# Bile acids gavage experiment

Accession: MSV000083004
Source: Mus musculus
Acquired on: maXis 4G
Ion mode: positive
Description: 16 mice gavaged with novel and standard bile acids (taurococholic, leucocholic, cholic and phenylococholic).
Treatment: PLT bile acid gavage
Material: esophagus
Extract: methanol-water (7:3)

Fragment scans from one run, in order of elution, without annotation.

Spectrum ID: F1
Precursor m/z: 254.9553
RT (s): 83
| m/z | интенсивность |
| :--- | :--- |
| 94.045 | 7 |
| 110.982 | 7 |
| 120.951 | 7 |
| 130.937 | 7 |
| 132.907 | 6 |
| 133.974 | 8 |
| 140.919 | 7 |
| 149.003 | 6 |
| 152.893 | 6 |
| 170.964 | 6 |
| 172.957 | 6 |
| 173.049 | 6 |
| 174.987 | 17 |
| 176.941 | 7 |
| 180.919 | 18 |
| 184.971 | 6 |
| 186.943 | 6 |
| 189.019 | 7 |
| 194.954 | 8 |
| 198.929 | 57 |
| 200.921 | 6 |
| 204.949 | 8 |
| 208.926 | 12 |
| 216.935 | 12 |
| 216.974 | 6 |
| 217.925 | 10 |
| 219.099 | 7 |
| 234.952 | 100 |
| 235.955 | 21 |
| 236.949 | 11 |
| 252.901 | 9 |
| 252.957 | 63 |

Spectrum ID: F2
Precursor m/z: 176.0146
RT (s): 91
| m/z | интенсивность |
| :--- | :--- |
| 91.062 | 60 |
| 130.070 | 41 |
| 138.955 | 100 |
| 138.974 | 46 |
| 140.966 | 45 |
| 145.005 | 48 |
| 152.956 | 41 |
| 156.960 | 98 |
| 158.976 | 79 |
| 162.906 | 44 |
| 170.910 | 43 |
| 172.961 | 39 |

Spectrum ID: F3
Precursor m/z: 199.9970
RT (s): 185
| m/z | интенсивность |
| :--- | :--- |
| 57.935 | 7 |
| 116.935 | 10 |
| 120.943 | 5 |
| 120.959 | 6 |
| 122.949 | 10 |
| 133.025 | 6 |
| 138.957 | 17 |
| 140.967 | 17 |
| 141.964 | 6 |
| 142.955 | 7 |
| 156.966 | 11 |
| 168.919 | 7 |
| 174.975 | 100 |
| 175.975 | 7 |
| 176.981 | 20 |
| 178.977 | 9 |
| 192.983 | 7 |
| 193.983 | 8 |
| 194.911 | 6 |
| 194.992 | 35 |
| 195.987 | 6 |

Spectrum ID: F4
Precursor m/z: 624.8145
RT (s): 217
| m/z | интенсивность |
| :--- | :--- |
| 129.106 | 4 |
| 141.106 | 2 |
| 245.934 | 2 |
| 354.928 | 2 |
| 393.973 | 5 |
| 415.982 | 3 |
| 433.982 | 2 |
| 455.982 | 2 |
| 475.981 | 4 |
| 477.986 | 8 |
| 540.005 | 16 |
| 541.012 | 4 |
| 558.010 | 4 |
| 559.026 | 2 |
| 622.025 | 100 |
| 623.033 | 16 |

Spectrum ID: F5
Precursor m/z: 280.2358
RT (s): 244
| m/z | интенсивность |
| :--- | :--- |
| 84.969 | 4 |
| 95.066 | 4 |
| 96.073 | 33 |
| 109.056 | 4 |
| 109.078 | 29 |
| 115.054 | 4 |
| 123.125 | 3 |
| 136.073 | 5 |
| 136.102 | 3 |
| 139.013 | 4 |
| 153.006 | 4 |
| 162.922 | 5 |
| 164.930 | 4 |
| 172.872 | 4 |
| 176.900 | 6 |
| 193.172 | 4 |
| 194.937 | 4 |
| 203.022 | 4 |
| 235.219 | 19 |
| 262.220 | 12 |
| 263.212 | 100 |
| 264.213 | 17 |

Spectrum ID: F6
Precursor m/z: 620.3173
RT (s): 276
| m/z | интенсивность |
| :--- | :--- |
| 179.052 | 13 |
| 184.072 | 11 |
| 212.106 | 19 |
| 224.986 | 11 |
| 230.121 | 27 |
| 238.143 | 16 |
| 241.192 | 17 |
| 243.943 | 12 |
| 269.944 | 10 |
| 277.214 | 19 |
| 289.942 | 23 |
| 331.955 | 17 |
| 333.145 | 27 |
| 344.138 | 16 |
| 346.132 | 15 |
| 351.963 | 15 |
| 352.019 | 14 |
| 352.238 | 12 |
| 353.959 | 11 |
| 393.970 | 43 |
| 401.203 | 10 |
| 413.976 | 14 |
| 415.975 | 12 |
| 416.974 | 12 |
| 455.252 | 33 |
| 455.287 | 11 |
| 455.995 | 42 |
| 457.976 | 17 |
| 475.987 | 26 |
| 477.990 | 52 |
| 494.013 | 11 |
| 539.932 | 19 |
| 540.008 | 100 |
| 541.020 | 17 |
| 558.010 | 44 |
| 559.020 | 11 |

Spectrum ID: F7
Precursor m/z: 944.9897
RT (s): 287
| m/z | интенсивность |
| :--- | :--- |
| 131.051 | 20 |
| 143.116 | 20 |
| 147.077 | 19 |
| 174.037 | 19 |
| 273.117 | 59 |
| 277.129 | 18 |
| 296.192 | 18 |
| 357.244 | 19 |
| 409.191 | 20 |
| 469.244 | 16 |
| 488.254 | 17 |
| 607.303 | 17 |
| 613.757 | 20 |
| 643.963 | 21 |
| 647.531 | 21 |
| 713.900 | 19 |
| 756.658 | 19 |
| 799.266 | 17 |
| 944.997 | 100 |

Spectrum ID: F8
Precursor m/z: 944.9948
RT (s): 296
| m/z | интенсивность |
| :--- | :--- |
| 84.048 | 45 |
| 101.076 | 33 |
| 143.117 | 49 |
| 147.077 | 45 |
| 152.066 | 31 |
| 186.087 | 40 |
| 201.128 | 62 |
| 214.151 | 30 |
| 215.135 | 54 |
| 218.110 | 45 |
| 252.143 | 37 |
| 275.185 | 30 |
| 394.240 | 38 |
| 550.219 | 40 |
| 608.319 | 33 |
| 636.386 | 33 |
| 648.183 | 33 |
| 697.607 | 36 |
| 808.958 | 31 |
| 809.242 | 36 |
| 820.699 | 33 |
| 830.241 | 49 |
| 833.574 | 35 |
| 944.998 | 100 |

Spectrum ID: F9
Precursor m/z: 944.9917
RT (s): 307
| m/z | интенсивность |
| :--- | :--- |
| 86.098 | 50 |
| 129.109 | 90 |
| 137.077 | 55 |
| 142.106 | 46 |
| 143.126 | 50 |
| 162.094 | 97 |
| 201.091 | 78 |
| 243.102 | 49 |
| 245.076 | 50 |
| 245.128 | 55 |
| 272.154 | 100 |
| 273.115 | 75 |
| 298.103 | 53 |
| 315.209 | 46 |
| 341.220 | 50 |
| 358.165 | 84 |
| 377.266 | 47 |
| 426.201 | 50 |
| 620.819 | 62 |
| 702.266 | 66 |
| 711.760 | 47 |
| 723.854 | 46 |
| 753.429 | 51 |
| 757.648 | 56 |
| 780.706 | 46 |
| 786.858 | 49 |
| 869.551 | 68 |

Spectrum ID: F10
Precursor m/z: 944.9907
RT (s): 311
| m/z | интенсивность |
| :--- | :--- |
| 84.052 | 22 |
| 86.106 | 19 |
| 101.075 | 28 |
| 129.104 | 49 |
| 136.078 | 19 |
| 141.067 | 26 |
| 165.090 | 18 |
| 169.100 | 20 |
| 170.145 | 19 |
| 173.129 | 18 |
| 185.165 | 31 |
| 201.124 | 29 |
| 217.122 | 17 |
| 218.111 | 17 |
| 226.127 | 17 |
| 234.137 | 18 |
| 261.147 | 18 |
| 272.196 | 17 |
| 299.165 | 22 |
| 323.111 | 19 |
| 382.185 | 23 |
| 410.204 | 21 |
| 504.382 | 33 |
| 507.920 | 21 |
| 586.321 | 23 |
| 608.345 | 30 |
| 632.001 | 23 |
| 689.845 | 20 |
| 702.911 | 17 |
| 758.635 | 18 |
| 779.214 | 22 |
| 808.920 | 17 |
| 833.929 | 21 |
| 859.128 | 19 |
| 880.134 | 18 |
| 944.998 | 100 |

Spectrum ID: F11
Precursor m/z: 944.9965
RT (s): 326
| m/z | интенсивность |
| :--- | :--- |
| 120.085 | 100 |
| 127.054 | 20 |
| 127.083 | 20 |
| 129.106 | 18 |
| 135.005 | 40 |
| 143.125 | 20 |
| 171.101 | 18 |
| 184.108 | 21 |
| 184.156 | 20 |
| 197.132 | 24 |
| 275.170 | 29 |
| 328.225 | 22 |
| 344.133 | 19 |
| 346.128 | 21 |
| 398.198 | 20 |
| 400.184 | 25 |
| 509.219 | 20 |
| 701.355 | 27 |
| 702.399 | 20 |
| 714.149 | 21 |
| 756.693 | 27 |
| 766.531 | 20 |
| 789.324 | 19 |
| 839.877 | 20 |
| 944.985 | 63 |

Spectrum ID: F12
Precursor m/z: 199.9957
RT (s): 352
| m/z | интенсивность |
| :--- | :--- |
| 72.946 | 4 |
| 78.991 | 14 |
| 84.966 | 13 |
| 91.061 | 9 |
| 96.998 | 8 |
| 102.955 | 5 |
| 109.068 | 5 |
| 113.968 | 5 |
| 116.936 | 8 |
| 117.005 | 4 |
| 120.945 | 8 |
| 122.952 | 38 |
| 123.953 | 4 |
| 124.944 | 4 |
| 132.906 | 6 |
| 132.957 | 5 |
| 134.949 | 9 |
| 138.954 | 9 |
| 140.961 | 23 |
| 141.021 | 4 |
| 142.967 | 4 |
| 148.971 | 4 |
| 150.983 | 4 |
| 156.963 | 14 |
| 158.969 | 11 |
| 168.967 | 5 |
| 170.964 | 6 |
| 174.975 | 100 |
| 175.972 | 16 |
| 176.981 | 94 |
| 177.981 | 13 |
| 186.936 | 9 |
| 188.972 | 13 |
| 192.984 | 17 |
| 194.991 | 99 |
| 195.992 | 8 |

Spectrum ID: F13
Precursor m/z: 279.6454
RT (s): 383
| m/z | интенсивность |
| :--- | :--- |
| 86.102 | 21 |
| 97.974 | 3 |
| 104.112 | 57 |
| 105.075 | 3 |
| 105.111 | 4 |
| 112.994 | 11 |
| 125.002 | 23 |
| 131.004 | 12 |
| 136.933 | 12 |
| 139.036 | 4 |
| 149.013 | 18 |
| 154.941 | 3 |
| 162.949 | 5 |
| 163.018 | 9 |
| 166.065 | 3 |
| 167.022 | 9 |
| 172.956 | 12 |
| 180.958 | 12 |
| 184.074 | 100 |
| 185.078 | 11 |
| 190.963 | 42 |
| 192.960 | 4 |
| 198.967 | 12 |
| 199.973 | 3 |
| 203.938 | 3 |
| 213.924 | 4 |
| 216.979 | 41 |
| 217.987 | 3 |
| 218.988 | 3 |
| 228.980 | 15 |
| 229.981 | 3 |
| 234.993 | 3 |
| 240.098 | 3 |
| 244.025 | 3 |
| 246.988 | 9 |
| 258.041 | 9 |

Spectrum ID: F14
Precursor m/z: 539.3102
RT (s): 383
| m/z | интенсивность |
| :--- | :--- |
| 86.101 | 7 |
| 104.111 | 42 |
| 146.984 | 8 |
| 184.076 | 2 |
| 337.276 | 5 |
| 367.178 | 2 |
| 439.239 | 2 |
| 473.194 | 3 |
| 483.245 | 100 |
| 484.250 | 14 |
| 497.193 | 2 |
| 502.328 | 2 |
| 503.176 | 3 |
| 503.317 | 3 |
| 520.332 | 5 |
| 539.308 | 3 |

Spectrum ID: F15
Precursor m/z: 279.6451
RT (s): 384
| m/z | интенсивность |
| :--- | :--- |
| 104.112 | 31 |
| 105.074 | 4 |
| 107.088 | 5 |
| 112.994 | 15 |
| 118.923 | 7 |
| 121.037 | 4 |
| 125.001 | 14 |
| 131.007 | 6 |
| 136.934 | 8 |
| 149.015 | 13 |
| 154.945 | 9 |
| 162.949 | 8 |
| 163.019 | 4 |
| 166.066 | 5 |
| 167.028 | 6 |
| 172.957 | 5 |
| 184.073 | 100 |
| 185.078 | 6 |
| 190.963 | 28 |
| 192.961 | 5 |
| 196.914 | 3 |
| 198.968 | 14 |
| 201.923 | 4 |
| 208.974 | 5 |
| 210.917 | 5 |
| 213.919 | 8 |
| 214.928 | 4 |
| 215.927 | 3 |
| 216.978 | 21 |
| 224.105 | 7 |
| 228.979 | 20 |
| 240.104 | 8 |
| 244.025 | 8 |
| 246.991 | 5 |
| 254.996 | 3 |
| 258.034 | 4 |

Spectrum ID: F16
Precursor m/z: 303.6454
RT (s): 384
| m/z | интенсивность |
| :--- | :--- |
| 89.045 | 7 |
| 91.059 | 11 |
| 104.110 | 37 |
| 106.008 | 5 |
| 109.103 | 6 |
| 111.124 | 5 |
| 112.994 | 12 |
| 117.963 | 6 |
| 118.989 | 5 |
| 125.005 | 9 |
| 136.933 | 6 |
| 143.012 | 6 |
| 149.012 | 12 |
| 154.950 | 7 |
| 167.021 | 12 |
| 172.956 | 11 |
| 175.111 | 5 |
| 181.033 | 5 |
| 184.074 | 100 |
| 185.041 | 5 |
| 185.074 | 8 |
| 190.963 | 17 |
| 191.042 | 5 |
| 192.958 | 6 |
| 195.977 | 5 |
| 198.970 | 15 |
| 199.065 | 6 |
| 216.982 | 31 |
| 228.979 | 36 |
| 240.097 | 9 |
| 246.986 | 11 |
| 251.093 | 6 |
| 255.007 | 6 |
| 258.037 | 5 |
| 263.910 | 6 |
| 286.992 | 5 |

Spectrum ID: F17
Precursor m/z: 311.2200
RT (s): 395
| m/z | интенсивность |
| :--- | :--- |
| 72.964 | 5 |
| 86.101 | 10 |
| 88.107 | 5 |
| 98.987 | 9 |
| 104.111 | 49 |
| 105.113 | 6 |
| 112.995 | 12 |
| 118.923 | 12 |
| 125.002 | 24 |
| 126.006 | 6 |
| 131.002 | 9 |
| 135.924 | 6 |
| 136.935 | 5 |
| 139.027 | 6 |
| 149.016 | 12 |
| 154.947 | 7 |
| 165.991 | 5 |
| 172.956 | 10 |
| 175.023 | 6 |
| 184.074 | 100 |
| 185.079 | 7 |
| 190.963 | 50 |
| 192.954 | 6 |
| 194.946 | 7 |
| 198.966 | 33 |
| 208.006 | 6 |
| 210.879 | 5 |
| 214.931 | 6 |
| 216.979 | 50 |
| 228.980 | 6 |
| 231.966 | 6 |
| 232.984 | 6 |
| 244.017 | 7 |
| 249.978 | 8 |
| 254.876 | 7 |
| 293.213 | 15 |

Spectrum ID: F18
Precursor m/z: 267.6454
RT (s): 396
| m/z | интенсивность |
| :--- | :--- |
| 77.042 | 3 |
| 86.103 | 7 |
| 95.093 | 3 |
| 102.100 | 3 |
| 104.110 | 42 |
| 110.108 | 3 |
| 112.994 | 18 |
| 125.002 | 11 |
| 131.006 | 15 |
| 136.933 | 19 |
| 149.013 | 17 |
| 154.942 | 4 |
| 162.951 | 12 |
| 163.022 | 7 |
| 166.065 | 3 |
| 167.023 | 7 |
| 172.954 | 16 |
| 180.956 | 13 |
| 181.027 | 5 |
| 184.025 | 3 |
| 184.074 | 100 |
| 185.079 | 4 |
| 190.963 | 30 |
| 192.913 | 4 |
| 192.954 | 4 |
| 198.968 | 23 |
| 199.975 | 4 |
| 208.002 | 3 |
| 208.978 | 4 |
| 210.971 | 8 |
| 216.979 | 45 |
| 226.035 | 3 |
| 228.977 | 22 |
| 244.030 | 5 |
| 254.995 | 5 |
| 258.039 | 5 |

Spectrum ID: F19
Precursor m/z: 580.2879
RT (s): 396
| m/z | интенсивность |
| :--- | :--- |
| 104.112 | 100 |
| 184.073 | 8 |
| 198.970 | 5 |
| 216.977 | 34 |
| 244.023 | 7 |
| 258.044 | 8 |
| 286.957 | 5 |
| 314.061 | 7 |
| 324.053 | 5 |
| 331.208 | 6 |
| 342.122 | 5 |
| 380.186 | 5 |
| 418.819 | 8 |
| 419.186 | 6 |
| 428.861 | 5 |
| 437.197 | 27 |
| 438.203 | 6 |
| 449.195 | 9 |
| 450.184 | 5 |
| 459.247 | 5 |
| 460.260 | 5 |
| 468.201 | 5 |
| 475.208 | 15 |
| 476.375 | 5 |
| 478.256 | 19 |
| 478.334 | 5 |
| 479.267 | 18 |
| 479.335 | 6 |
| 496.265 | 10 |
| 497.264 | 5 |
| 503.189 | 7 |
| 534.290 | 15 |
| 535.291 | 14 |
| 536.294 | 6 |
| 550.778 | 5 |
| 580.296 | 15 |

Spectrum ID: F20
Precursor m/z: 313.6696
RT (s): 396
| m/z | интенсивность |
| :--- | :--- |
| 86.102 | 7 |
| 104.112 | 13 |
| 112.998 | 8 |
| 114.991 | 4 |
| 122.073 | 4 |
| 123.079 | 5 |
| 137.092 | 4 |
| 149.015 | 7 |
| 162.949 | 7 |
| 167.027 | 9 |
| 167.054 | 6 |
| 180.955 | 6 |
| 184.076 | 100 |
| 185.078 | 11 |
| 190.963 | 7 |
| 191.001 | 4 |
| 198.971 | 8 |
| 207.120 | 4 |
| 210.962 | 11 |
| 216.978 | 14 |
| 222.011 | 4 |
| 225.112 | 4 |
| 226.016 | 5 |
| 228.976 | 7 |
| 234.993 | 4 |
| 240.095 | 6 |
| 246.027 | 5 |
| 246.992 | 5 |
| 254.990 | 5 |
| 258.040 | 6 |
| 275.189 | 4 |
| 291.904 | 4 |
| 293.209 | 12 |
| 294.218 | 5 |
| 295.192 | 5 |
| 296.057 | 6 |

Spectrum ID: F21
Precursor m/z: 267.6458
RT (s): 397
| m/z | интенсивность |
| :--- | :--- |
| 86.103 | 14 |
| 95.055 | 5 |
| 98.986 | 11 |
| 104.111 | 62 |
| 106.994 | 4 |
| 109.105 | 7 |
| 112.993 | 8 |
| 124.831 | 5 |
| 125.001 | 19 |
| 131.004 | 15 |
| 136.933 | 16 |
| 149.015 | 13 |
| 154.942 | 7 |
| 162.948 | 10 |
| 163.013 | 6 |
| 166.062 | 7 |
| 167.027 | 6 |
| 172.954 | 12 |
| 180.960 | 19 |
| 181.031 | 8 |
| 184.076 | 100 |
| 184.947 | 5 |
| 185.078 | 9 |
| 190.965 | 16 |
| 192.958 | 19 |
| 198.964 | 8 |
| 201.044 | 4 |
| 208.003 | 5 |
| 216.981 | 27 |
| 225.989 | 4 |
| 228.978 | 9 |
| 231.972 | 6 |
| 234.987 | 4 |
| 246.978 | 6 |
| 250.939 | 5 |
| 258.043 | 7 |

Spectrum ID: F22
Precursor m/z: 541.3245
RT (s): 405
| m/z | интенсивность |
| :--- | :--- |
| 86.101 | 6 |
| 104.111 | 43 |
| 146.984 | 6 |
| 184.074 | 4 |
| 198.087 | 2 |
| 228.262 | 2 |
| 238.110 | 2 |
| 327.866 | 2 |
| 337.272 | 3 |
| 339.292 | 4 |
| 356.884 | 2 |
| 361.265 | 3 |
| 362.936 | 2 |
| 442.921 | 2 |
| 480.486 | 2 |
| 483.246 | 3 |
| 485.179 | 3 |
| 485.216 | 7 |
| 485.264 | 100 |
| 486.262 | 7 |
| 495.054 | 2 |
| 502.287 | 3 |
| 504.337 | 3 |
| 523.351 | 2 |

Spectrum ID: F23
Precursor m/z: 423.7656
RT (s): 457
| m/z | интенсивность |
| :--- | :--- |
| 85.033 | 100 |
| 104.114 | 18 |
| 121.064 | 14 |
| 139.115 | 14 |
| 144.089 | 19 |
| 144.104 | 20 |
| 149.136 | 13 |
| 163.147 | 13 |
| 175.039 | 12 |
| 184.077 | 21 |
| 194.939 | 12 |
| 202.051 | 14 |
| 219.133 | 16 |
| 220.938 | 20 |
| 221.109 | 14 |
| 247.243 | 17 |
| 248.244 | 16 |
| 255.153 | 12 |
| 265.249 | 30 |
| 313.278 | 15 |
| 314.997 | 15 |
| 321.155 | 14 |
| 343.180 | 22 |
| 345.206 | 12 |
| 351.180 | 19 |
| 367.286 | 53 |

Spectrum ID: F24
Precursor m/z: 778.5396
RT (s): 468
| m/z | интенсивность |
| :--- | :--- |
| 53.028 | 2 |
| 105.108 | 3 |
| 135.004 | 3 |
| 146.984 | 13 |
| 184.075 | 100 |
| 185.079 | 2 |
| 575.500 | 3 |
| 597.477 | 11 |
| 721.478 | 5 |
| 722.492 | 3 |
| 723.488 | 2 |

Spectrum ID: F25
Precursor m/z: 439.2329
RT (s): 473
| m/z | интенсивность |
| :--- | :--- |
| 86.102 | 6 |
| 102.095 | 8 |
| 135.007 | 9 |
| 141.100 | 7 |
| 163.015 | 9 |
| 251.147 | 6 |
| 319.193 | 21 |
| 322.216 | 6 |
| 337.201 | 100 |
| 338.209 | 11 |
| 355.209 | 5 |
| 386.862 | 6 |
| 416.295 | 5 |

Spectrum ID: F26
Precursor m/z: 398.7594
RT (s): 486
| m/z | интенсивность |
| :--- | :--- |
| 86.096 | 5 |
| 102.067 | 3 |
| 133.992 | 4 |
| 135.007 | 7 |
| 146.983 | 4 |
| 154.937 | 6 |
| 162.946 | 4 |
| 163.018 | 5 |
| 181.035 | 5 |
| 184.071 | 8 |
| 185.074 | 4 |
| 194.973 | 4 |
| 197.081 | 4 |
| 207.180 | 4 |
| 216.988 | 7 |
| 233.103 | 4 |
| 242.839 | 4 |
| 295.199 | 5 |
| 309.899 | 3 |
| 311.192 | 13 |
| 313.202 | 5 |
| 319.196 | 12 |
| 320.208 | 5 |
| 320.246 | 4 |
| 321.208 | 7 |
| 331.213 | 14 |
| 332.217 | 4 |
| 337.201 | 100 |
| 338.204 | 11 |
| 339.220 | 14 |
| 355.216 | 17 |
| 357.234 | 9 |

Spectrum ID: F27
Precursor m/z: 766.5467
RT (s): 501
| m/z | интенсивность |
| :--- | :--- |
| 97.105 | 5 |
| 119.088 | 4 |
| 146.985 | 5 |
| 147.102 | 4 |
| 151.098 | 4 |
| 184.074 | 100 |
| 185.078 | 13 |
| 186.081 | 7 |
| 213.162 | 4 |
| 270.231 | 5 |
| 301.166 | 4 |
| 304.240 | 4 |
| 321.163 | 4 |
| 325.206 | 4 |
| 330.277 | 4 |
| 341.306 | 4 |
| 381.177 | 4 |
| 409.172 | 4 |
| 597.488 | 7 |
| 623.498 | 11 |

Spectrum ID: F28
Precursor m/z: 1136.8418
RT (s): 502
| m/z | интенсивность |
| :--- | :--- |
| 245.205 | 5 |
| 342.159 | 5 |
| 402.843 | 5 |
| 575.067 | 5 |
| 596.463 | 5 |
| 721.484 | 11 |
| 722.465 | 5 |
| 778.531 | 6 |
| 780.557 | 100 |
| 781.486 | 12 |
| 781.554 | 64 |
| 782.562 | 30 |
| 1066.690 | 5 |

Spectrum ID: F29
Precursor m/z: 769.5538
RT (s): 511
| m/z | интенсивность |
| :--- | :--- |
| 103.080 | 5 |
| 141.056 | 5 |
| 144.061 | 5 |
| 146.981 | 5 |
| 184.030 | 5 |
| 184.074 | 100 |
| 191.126 | 8 |
| 203.177 | 5 |
| 213.113 | 6 |
| 249.113 | 5 |
| 329.271 | 5 |
| 395.251 | 5 |
| 425.182 | 5 |
| 441.241 | 5 |
| 567.174 | 5 |
| 625.515 | 5 |
| 626.523 | 9 |
| 627.540 | 8 |
| 721.450 | 7 |
| 722.488 | 4 |
| 726.432 | 5 |
| 746.477 | 5 |
| 756.536 | 8 |
| 756.571 | 7 |
| 758.561 | 23 |
| 759.526 | 6 |
| 759.564 | 10 |
| 766.559 | 7 |
| 767.371 | 5 |

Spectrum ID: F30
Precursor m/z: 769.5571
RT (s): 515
| m/z | интенсивность |
| :--- | :--- |
| 133.086 | 5 |
| 146.983 | 5 |
| 184.074 | 100 |
| 185.077 | 11 |
| 195.063 | 4 |
| 204.093 | 5 |
| 205.039 | 5 |
| 217.174 | 4 |
| 578.512 | 4 |
| 624.493 | 5 |
| 625.523 | 5 |
| 626.517 | 6 |
| 627.441 | 5 |
| 627.533 | 9 |
| 709.530 | 4 |
| 721.466 | 5 |
| 757.579 | 4 |
| 758.569 | 16 |
| 759.577 | 8 |
| 760.582 | 5 |
| 766.535 | 5 |
| 767.575 | 9 |
